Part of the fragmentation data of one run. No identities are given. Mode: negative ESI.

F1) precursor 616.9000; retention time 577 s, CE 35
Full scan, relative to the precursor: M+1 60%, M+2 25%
386.7383	80
389.0216	58
477.4484	150
501.0731	421
501.9839	593
502.8963	999
555.3930	70
570.2227	285
586.1459	40
586.7643	44
587.4689	34
599.1461	70

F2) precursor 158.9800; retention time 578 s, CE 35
114.8150	999
130.9210	55

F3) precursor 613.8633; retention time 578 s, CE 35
273.0724	93
386.9517	196
388.0415	55
477.3273	206
500.9037	999
501.9388	510
569.1255	324
570.2020	79
592.6137	31
597.3011	56
598.2899	44

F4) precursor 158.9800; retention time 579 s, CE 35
114.8375	999
130.9435	47

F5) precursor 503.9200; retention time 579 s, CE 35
272.9312	250
274.0183	311
274.9666	377
275.9427	168
387.0007	250
387.9794	461
388.9356	860
389.9861	999
457.1840	189
458.1294	90
459.2935	118
473.3751	165
485.3746	405
486.3275	182

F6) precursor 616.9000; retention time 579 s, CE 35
273.0325	82
274.0037	53
275.0265	54
386.9218	153
387.9944	148
388.9573	103
477.3699	336
500.9749	360
502.0099	999
503.0181	864
570.2293	297
571.2062	88
598.4331	135
599.3964	64

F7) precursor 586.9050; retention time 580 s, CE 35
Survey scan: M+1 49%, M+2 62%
526.3909	32
541.0399	999
542.0097	433
543.2812	40
544.4125	69
558.4482	33
569.2726	72
570.3685	383

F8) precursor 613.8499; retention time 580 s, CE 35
272.9648	82
386.8963	182
387.9415	105
477.3340	289
483.3688	45
500.3557	116
500.9710	999
501.9592	587
568.5480	39
569.2042	339
570.1392	60
585.3876	39
597.2740	81
598.3445	72

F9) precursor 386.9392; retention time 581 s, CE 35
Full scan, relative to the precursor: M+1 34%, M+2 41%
273.0810	999
340.1442	40
341.2337	100
369.2690	45

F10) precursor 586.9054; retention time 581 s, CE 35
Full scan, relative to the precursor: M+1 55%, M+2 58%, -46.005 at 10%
514.5201	32
541.0470	999
542.1225	367
543.3492	36
544.3571	73
558.3997	35
569.5358	102
570.3994	377

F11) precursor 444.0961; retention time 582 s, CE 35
328.2240	37
369.7156	47
397.2092	999
398.2332	259
399.8167	159
401.3679	148
408.4873	30
413.2870	96
425.3055	138
426.2937	433
427.0192	67

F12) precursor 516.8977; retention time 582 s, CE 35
273.0477	74
288.9303	99
400.0878	90
401.1404	65
402.4232	215
403.0605	999
470.1690	167
471.2391	102
487.3199	58
498.3729	85
499.3395	104

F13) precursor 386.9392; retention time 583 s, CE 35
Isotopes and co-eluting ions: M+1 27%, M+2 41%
272.9156	999
340.1812	75
341.2499	187
369.2273	41

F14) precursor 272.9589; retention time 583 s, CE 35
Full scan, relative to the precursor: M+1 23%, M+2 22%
114.9510	49
145.0493	247
158.9321	999
159.8982	517
212.1505	45
228.9688	199
229.9521	238
255.1564	59
256.2001	82

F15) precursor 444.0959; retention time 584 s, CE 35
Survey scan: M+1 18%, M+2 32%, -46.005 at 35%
181.1293	53
244.1115	54
384.4115	87
397.1644	999
398.1490	322
399.1647	150
400.0172	160
401.2978	358
408.0151	47
423.3539	53
425.3353	231
426.2991	470
427.2417	85
433.4554	80

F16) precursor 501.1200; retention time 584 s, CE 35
256.1699	39
272.9189	365
385.1267	48
386.8905	999
454.2378	99
455.2952	402
483.3172	97

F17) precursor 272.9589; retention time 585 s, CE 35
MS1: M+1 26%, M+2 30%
114.9778	51
145.1143	119
158.8989	999
212.1993	30
228.8992	269
255.1533	38
256.1821	51

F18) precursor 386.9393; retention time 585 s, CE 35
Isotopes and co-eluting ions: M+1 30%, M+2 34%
241.1938	40
270.1259	42
271.1052	41
272.9765	999
340.1235	105
341.1959	296
368.2184	31
369.2582	56
370.3791	38

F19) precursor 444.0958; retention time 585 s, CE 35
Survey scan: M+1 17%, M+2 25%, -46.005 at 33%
329.3276	60
381.3158	92
383.0562	45
397.1029	999
398.2944	129
399.2840	115
400.2134	112
401.2950	71
413.2852	118
414.3863	120
423.1216	65
425.2799	339
426.2227	516
427.1698	94

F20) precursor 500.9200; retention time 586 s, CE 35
159.0156	41
256.2298	78
272.9891	568
384.2319	172
385.2025	169
386.3228	649
387.0990	999
454.2200	193
455.2542	364
457.3444	51
471.2793	33
482.0456	67
483.3351	173

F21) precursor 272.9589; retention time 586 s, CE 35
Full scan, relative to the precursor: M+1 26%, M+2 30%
114.9490	53
116.9913	44
145.1260	71
146.0162	84
158.8907	999
159.9431	393
161.0051	797
230.1956	204
231.0348	437
256.1211	118
257.1426	73

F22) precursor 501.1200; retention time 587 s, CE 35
272.9966	375
385.0224	68
386.3670	167
387.1023	780
454.1799	121
455.2265	999
457.3626	54
482.4292	41
483.4125	130

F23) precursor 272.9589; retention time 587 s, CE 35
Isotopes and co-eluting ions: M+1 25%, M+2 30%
114.9506	52
145.0232	237
146.1319	272
158.9115	999
159.9252	553
160.9311	760
200.9847	32
213.1729	101
229.9620	276
230.9594	345
256.0859	390
257.1489	155

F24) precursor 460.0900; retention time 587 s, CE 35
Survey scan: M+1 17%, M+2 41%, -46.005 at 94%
284.3533	147
285.3029	206
290.0669	217
312.0702	93
313.3078	453
413.3385	641
414.2947	300
415.3369	208
424.3900	125
429.3345	300
430.3895	914
433.2341	135
441.3983	999
442.3820	292

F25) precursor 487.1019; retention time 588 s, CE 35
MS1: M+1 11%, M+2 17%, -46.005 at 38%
301.0277	49
371.2976	65
372.3167	62
427.3687	130
440.4625	151
441.3675	965
442.3644	96
443.2924	140
445.4305	128
452.2055	81
456.7767	223
457.3846	892
469.2505	999
470.1765	245

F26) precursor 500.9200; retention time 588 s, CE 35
256.2104	112
273.0113	427
297.0853	43
384.1438	210
385.1212	227
386.2680	999
387.0175	792
454.2479	360
455.2780	809
456.2713	97
457.3826	90
464.1286	44
482.1848	183
483.3046	216

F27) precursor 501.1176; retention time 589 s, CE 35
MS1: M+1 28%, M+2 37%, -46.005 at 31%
256.1935	104
273.0060	307
296.9852	34
355.3557	34
385.2220	91
386.2994	176
387.0303	715
454.4679	211
455.3223	999
456.3565	42
457.3150	103
470.3309	37
482.2527	100
483.3013	253

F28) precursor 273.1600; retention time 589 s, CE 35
114.8995	37
145.1001	602
158.9601	999
211.0846	63
212.1089	129
229.0493	270
255.1746	291
256.1252	232

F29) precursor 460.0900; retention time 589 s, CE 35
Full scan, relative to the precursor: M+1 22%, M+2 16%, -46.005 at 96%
285.1941	144
290.2473	212
312.3422	98
313.2410	309
413.1143	330
414.2487	167
415.4270	108
416.2333	93
424.1276	108
429.4016	391
430.2560	835
441.3275	999
442.3678	381
443.3439	120

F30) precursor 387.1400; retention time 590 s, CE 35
143.9898	36
145.0406	33
241.1017	159
273.0224	457
341.2596	999
344.3295	36
357.2505	40
369.2271	113
370.3332	188

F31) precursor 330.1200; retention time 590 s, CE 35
127.0589	33
145.1086	196
184.0671	166
255.1828	32
269.2332	45
284.1996	999
286.1571	79
287.1981	193
312.2310	256
313.1781	183

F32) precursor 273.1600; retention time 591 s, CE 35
114.9780	39
127.0308	34
145.0406	999
158.9189	831
211.1033	136
212.1899	165
229.0693	239
237.2063	35
255.1497	613
256.1843	419

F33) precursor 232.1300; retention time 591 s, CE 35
202.1185	999

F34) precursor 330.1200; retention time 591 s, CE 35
127.1356	104
145.0711	729
166.9713	182
184.0332	903
202.0850	194
216.2331	91
255.3228	132
269.2553	314
284.0911	999
286.1838	366
287.2097	575
300.2303	89
312.2731	912
313.2078	927

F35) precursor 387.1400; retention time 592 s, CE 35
144.0332	52
145.0687	51
202.1417	51
241.1412	192
272.3189	123
272.9891	578
340.3369	79
341.1857	999
369.2472	143
370.2430	225

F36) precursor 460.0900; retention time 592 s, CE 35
184.0970	104
185.1098	99
284.2038	125
285.1696	131
312.2388	215
313.2132	492
413.3275	288
415.3635	95
417.3542	102
424.2285	96
429.3116	559
430.3799	591
441.2482	999
442.2475	489

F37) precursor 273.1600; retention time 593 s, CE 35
127.0987	32
145.0333	999
158.8677	283
211.1577	112
212.1616	212
229.0459	140
237.1910	48
255.1540	677
256.2573	398

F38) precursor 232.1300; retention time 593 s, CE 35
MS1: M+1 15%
202.1163	999

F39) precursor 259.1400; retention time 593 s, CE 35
113.8805	30
145.1503	202
184.0016	53
215.1823	137
241.1118	999
242.1975	200

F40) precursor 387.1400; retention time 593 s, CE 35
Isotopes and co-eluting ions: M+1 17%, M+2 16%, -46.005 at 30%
144.0219	45
145.0106	35
202.1524	36
241.2412	140
273.0185	170
341.1557	999
357.1171	31
369.2128	85
370.2370	183

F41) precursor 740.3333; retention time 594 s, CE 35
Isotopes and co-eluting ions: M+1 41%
577.4382	69
722.3372	999
723.2870	44

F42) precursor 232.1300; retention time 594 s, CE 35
202.1162	999

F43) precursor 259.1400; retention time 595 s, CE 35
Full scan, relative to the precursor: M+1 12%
113.0047	32
145.0341	232
184.0780	71
215.1537	191
241.1403	999
242.1344	130

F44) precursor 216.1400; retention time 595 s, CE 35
88.0379	31
145.1064	543
172.0866	999

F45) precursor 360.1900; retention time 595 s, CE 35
145.0611	102
184.1169	330
196.0668	34
214.0839	351
273.2592	94
312.1557	36
316.1489	229
330.2726	999
342.2255	148

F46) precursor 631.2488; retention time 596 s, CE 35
217.0605	77
340.9396	87
383.1529	999
427.3336	61
559.1460	51
584.6608	102
585.3439	375
586.3872	176
587.4096	125
600.2571	110
601.4661	75
612.5000	184
613.3622	259
613.9832	59

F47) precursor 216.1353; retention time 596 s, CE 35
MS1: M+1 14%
87.9683	33
145.0510	619
172.1510	999

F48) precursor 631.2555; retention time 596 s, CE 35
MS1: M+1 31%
217.1251	57
340.8154	93
383.2895	999
440.4965	32
484.7692	59
539.4892	72
584.3741	59
585.2996	313
586.4803	93
595.3876	60
601.5439	72
612.4704	49
613.4161	245

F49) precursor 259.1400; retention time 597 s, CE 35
112.8982	32
145.0588	195
184.1394	58
215.1916	132
241.1387	999
242.1715	182

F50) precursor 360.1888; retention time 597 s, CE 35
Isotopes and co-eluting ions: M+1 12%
145.0765	95
184.0003	262
196.0778	32
214.1604	332
273.2738	73
298.2711	38
312.2726	61
314.1912	43
316.2723	304
330.2380	999
342.2160	178

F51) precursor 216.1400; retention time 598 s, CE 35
87.9838	36
145.0204	543
172.0852	999

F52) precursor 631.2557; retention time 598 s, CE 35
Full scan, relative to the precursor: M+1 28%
217.0501	85
221.1093	35
341.0257	93
383.1771	999
559.0429	51
569.5275	35
585.1597	65
586.4020	183
587.4325	104
595.2687	48
600.3549	65
601.4312	67
612.4622	233
613.3608	428

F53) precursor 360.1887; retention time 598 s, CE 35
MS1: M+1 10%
126.9718	30
145.0344	107
166.0757	33
184.0910	296
196.1060	34
214.1254	359
273.1950	60
298.3058	42
312.2946	42
316.1599	296
330.2126	999
342.1583	188

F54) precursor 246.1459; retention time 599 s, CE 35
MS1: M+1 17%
202.0903	999

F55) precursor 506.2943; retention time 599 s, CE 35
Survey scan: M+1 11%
344.3351	182
391.2690	390
416.3738	386
444.1422	170
445.3897	82
458.1314	95
460.1124	143
461.5035	59
462.4613	999
476.4444	67
488.2444	655
489.2730	137
490.2490	80
496.9524	59

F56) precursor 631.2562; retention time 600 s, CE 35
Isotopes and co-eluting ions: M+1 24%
217.1272	74
341.0151	46
383.2460	999
559.1978	33
584.2440	40
585.3286	41
586.4449	94
587.3747	77
594.8648	31
600.4289	70
601.4494	39
612.3362	200
613.3680	265

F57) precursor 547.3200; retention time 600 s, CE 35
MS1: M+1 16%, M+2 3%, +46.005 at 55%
312.1393	190
313.1353	166
401.3147	131
457.3652	373
499.5742	136
501.1102	999
502.3469	380
503.3847	424
512.3148	129
516.3150	416
517.4391	500
528.3868	731
529.4185	914
530.1720	335

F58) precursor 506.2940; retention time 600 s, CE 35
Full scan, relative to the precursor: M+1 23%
289.3589	78
344.3629	281
347.3650	124
360.3493	100
391.3035	223
400.2912	85
401.2172	130
416.2534	240
458.1548	72
460.3700	94
462.2347	651
476.3401	90
488.2955	999
489.2549	116

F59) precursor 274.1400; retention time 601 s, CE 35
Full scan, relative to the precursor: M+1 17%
128.0806	119
145.0640	835
146.0610	117
211.1919	69
212.1586	138
213.2426	46
229.2105	53
230.1378	50
255.3021	501
256.1586	999
257.0770	69

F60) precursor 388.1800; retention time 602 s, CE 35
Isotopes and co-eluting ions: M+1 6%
145.0231	30
188.0832	171
199.0976	47
202.1596	33
241.1147	75
281.1721	86
342.2478	32
358.1784	47
370.1999	999
371.1498	51

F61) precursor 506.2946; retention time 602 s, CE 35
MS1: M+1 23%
344.4066	189
347.2557	251
386.4637	136
391.2104	287
416.2907	685
419.1717	171
444.4181	145
458.4645	196
460.3681	149
462.2252	661
463.4799	103
476.2138	189
488.3683	999
489.4703	151

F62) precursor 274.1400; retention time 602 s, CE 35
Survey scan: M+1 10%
128.0807	129
145.0502	653
146.1094	99
211.1291	63
212.1815	141
229.1925	50
230.2112	41
255.1817	358
256.1404	999
257.2038	57

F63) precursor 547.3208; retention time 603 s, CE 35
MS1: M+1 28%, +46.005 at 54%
255.0047	37
255.8846	32
258.9699	35
273.2051	999
287.2064	78
313.1226	40
410.3188	33
442.1511	44
457.2026	31
501.3067	573
503.4489	61
517.4061	46
528.3152	101
529.3208	146

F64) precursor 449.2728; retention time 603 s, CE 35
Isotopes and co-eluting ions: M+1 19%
260.9768	351
319.2834	143
348.3307	125
359.0782	146
374.4485	153
401.3715	121
404.4501	571
405.2921	999
406.3479	134
418.1746	200
419.3405	302
430.3548	181
431.2376	464
432.1768	343

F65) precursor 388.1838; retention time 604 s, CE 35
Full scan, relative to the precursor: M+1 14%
188.0683	230
198.9709	41
241.2124	40
281.1501	88
370.2125	999
371.1921	32

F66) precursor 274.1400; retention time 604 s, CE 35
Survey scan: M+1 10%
128.0625	113
145.0457	491
146.0428	87
211.1643	42
212.1909	78
229.2576	34
230.2494	56
255.1813	244
256.1224	999
257.2277	55

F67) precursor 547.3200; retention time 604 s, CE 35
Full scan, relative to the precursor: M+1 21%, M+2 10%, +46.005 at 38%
273.1612	999
287.1498	135
313.2613	48
314.2141	49
330.0929	43
457.3439	117
459.4189	46
500.5782	246
501.3597	817
502.4415	75
503.1807	45
517.3893	96
528.2548	347
529.2573	393

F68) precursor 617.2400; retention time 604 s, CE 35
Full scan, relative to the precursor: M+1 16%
203.1474	78
340.9728	126
383.2422	999
529.3886	62
545.0416	65
569.3954	63
570.3470	171
571.4034	49
572.4497	123
573.3375	140
586.3609	273
587.3812	60
598.3923	352
599.3298	351

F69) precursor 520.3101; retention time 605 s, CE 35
260.1308	106
287.1989	86
371.4080	59
415.1812	65
430.1985	100
459.0969	59
472.3212	61
474.1440	171
475.4368	81
476.2036	385
490.2835	181
500.3894	58
502.3035	999
503.3448	128

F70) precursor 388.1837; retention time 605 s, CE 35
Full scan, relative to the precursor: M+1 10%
188.1027	209
199.0208	49
281.2294	102
370.2092	999

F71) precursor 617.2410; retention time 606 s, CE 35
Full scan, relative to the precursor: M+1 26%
203.1848	86
341.0804	110
342.3289	45
383.2080	999
477.5261	66
485.0954	51
545.2134	68
570.3009	92
572.4064	74
573.4747	126
586.4338	186
587.4851	62
598.3915	408
599.4610	344

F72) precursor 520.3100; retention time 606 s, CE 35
213.0394	49
302.9560	60
345.8500	48
374.2641	54
378.3051	67
430.3497	77
449.5006	47
474.5042	129
476.2243	331
484.0744	55
490.1966	183
502.2427	999
503.3354	159
511.0994	48

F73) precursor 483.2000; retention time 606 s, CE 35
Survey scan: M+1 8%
232.0638	60
250.1794	122
378.2296	319
396.2109	489
421.3365	94
436.9607	44
439.3899	48
453.2633	999
465.2109	192
466.3170	35

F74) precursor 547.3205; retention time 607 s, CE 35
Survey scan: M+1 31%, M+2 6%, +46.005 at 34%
314.1294	114
315.1356	103
419.3418	106
442.0779	73
458.5082	144
460.2086	90
474.2974	88
500.3171	79
502.1871	171
503.3768	121
504.3925	353
518.3943	206
529.2295	297
530.2692	999

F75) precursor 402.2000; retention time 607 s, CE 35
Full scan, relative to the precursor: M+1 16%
127.0153	58
127.9897	62
145.0781	98
211.2150	59
238.2039	177
255.1238	284
256.1929	307
273.1762	78
286.2837	43
366.2569	33
383.2518	113
384.1891	999

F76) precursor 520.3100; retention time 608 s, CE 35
242.1578	35
274.1878	54
302.1193	64
303.0034	49
415.3509	38
433.2485	41
460.4361	69
474.2943	53
476.2381	308
490.1594	89
501.0794	49
502.3362	999
503.2276	60
510.9766	164

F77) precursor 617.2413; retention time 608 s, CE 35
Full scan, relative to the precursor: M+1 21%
203.0666	71
215.1228	70
220.9836	70
383.2436	999
471.1799	97
485.3260	97
545.2145	65
571.3178	60
572.4952	138
573.4188	119
574.5754	74
586.4293	128
598.2700	194
599.3035	486

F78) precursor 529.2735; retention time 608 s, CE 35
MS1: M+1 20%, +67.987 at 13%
211.2058	158
238.1297	317
255.1207	880
256.1296	190
273.2401	206
296.1589	288
339.1788	178
383.1977	602
384.2906	244
481.2687	90
499.4360	158
510.3658	120
511.3357	999
512.4221	556

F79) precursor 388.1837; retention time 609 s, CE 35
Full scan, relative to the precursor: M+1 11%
188.0643	292
189.1312	75
199.1067	73
281.1759	113
282.2460	53
370.2202	999
371.2108	677

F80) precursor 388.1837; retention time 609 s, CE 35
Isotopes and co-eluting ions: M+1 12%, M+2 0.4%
188.1247	289
189.0581	54
199.0390	84
281.2179	116
282.2846	41
370.2386	999
371.2321	533

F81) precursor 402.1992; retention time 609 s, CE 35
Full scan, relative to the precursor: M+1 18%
126.9123	92
127.9746	74
145.0852	93
211.2670	45
238.2022	197
255.1461	311
256.2062	299
273.2312	92
286.1759	47
366.2146	33
383.4264	125
384.3247	999

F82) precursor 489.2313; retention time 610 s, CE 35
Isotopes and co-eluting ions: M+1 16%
238.1799	240
256.1060	656
312.3253	35
343.2200	53
360.3171	34
427.3759	51
441.2841	179
444.2678	107
445.2767	125
453.3379	56
458.3606	107
459.2246	55
470.5098	182
471.3789	999

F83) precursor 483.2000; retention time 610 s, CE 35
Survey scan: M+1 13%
232.1761	45
250.0490	93
378.2579	256
396.2357	445
421.3523	60
453.3080	999
465.2661	209

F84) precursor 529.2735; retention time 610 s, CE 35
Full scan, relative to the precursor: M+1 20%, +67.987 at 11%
238.2159	321
255.0921	872
256.1918	146
273.2356	171
296.1672	209
339.2175	192
383.2073	641
384.2686	279
481.3457	100
485.3011	101
499.3862	120
510.3450	79
511.3411	999
512.4312	527

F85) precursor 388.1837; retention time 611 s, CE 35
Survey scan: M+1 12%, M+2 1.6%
188.1119	330
189.0901	73
199.0337	85
281.1741	102
282.1069	51
370.2140	999
371.2188	595

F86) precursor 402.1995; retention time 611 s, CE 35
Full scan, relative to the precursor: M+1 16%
126.9897	42
128.0519	52
145.0697	81
238.1095	149
255.1971	136
256.1070	288
273.2659	63
383.2630	50
384.2505	999

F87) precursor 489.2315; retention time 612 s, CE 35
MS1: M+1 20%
232.1668	33
238.1755	224
256.0828	607
343.1964	63
360.3498	30
384.0115	34
441.3107	146
444.3658	42
445.4060	148
453.3243	57
458.2442	61
459.3446	46
471.2497	999
472.3901	31

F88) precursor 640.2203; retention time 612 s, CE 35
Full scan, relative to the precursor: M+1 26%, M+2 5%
196.1011	34
226.1133	291
238.0728	65
383.2083	999
485.1005	59
576.4402	53
605.3254	45
610.3199	32
621.3521	139
622.3771	366

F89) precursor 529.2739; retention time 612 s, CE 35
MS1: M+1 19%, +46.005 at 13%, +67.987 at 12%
211.1830	158
237.0849	94
238.1597	310
255.1206	673
256.1940	109
273.2524	164
296.1411	172
339.2104	135
383.2734	565
384.3698	257
481.3267	76
510.4650	80
511.3315	999
512.4106	369

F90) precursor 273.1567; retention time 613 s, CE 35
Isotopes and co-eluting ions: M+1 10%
126.9419	42
145.0589	995
211.1577	137
212.2208	210
229.2303	100
237.1375	74
255.1671	999
256.2259	335

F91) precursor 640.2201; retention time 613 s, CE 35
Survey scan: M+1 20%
226.1079	215
238.1941	32
383.2543	999
485.1371	50
595.4323	46
596.4649	42
610.4976	33
621.5491	34
622.2991	252

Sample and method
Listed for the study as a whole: food metagenome, blank sample
MS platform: LTQ-FT (Thermo Fisher Scientific)
This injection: food: Natto; organism: food metagenome
Study: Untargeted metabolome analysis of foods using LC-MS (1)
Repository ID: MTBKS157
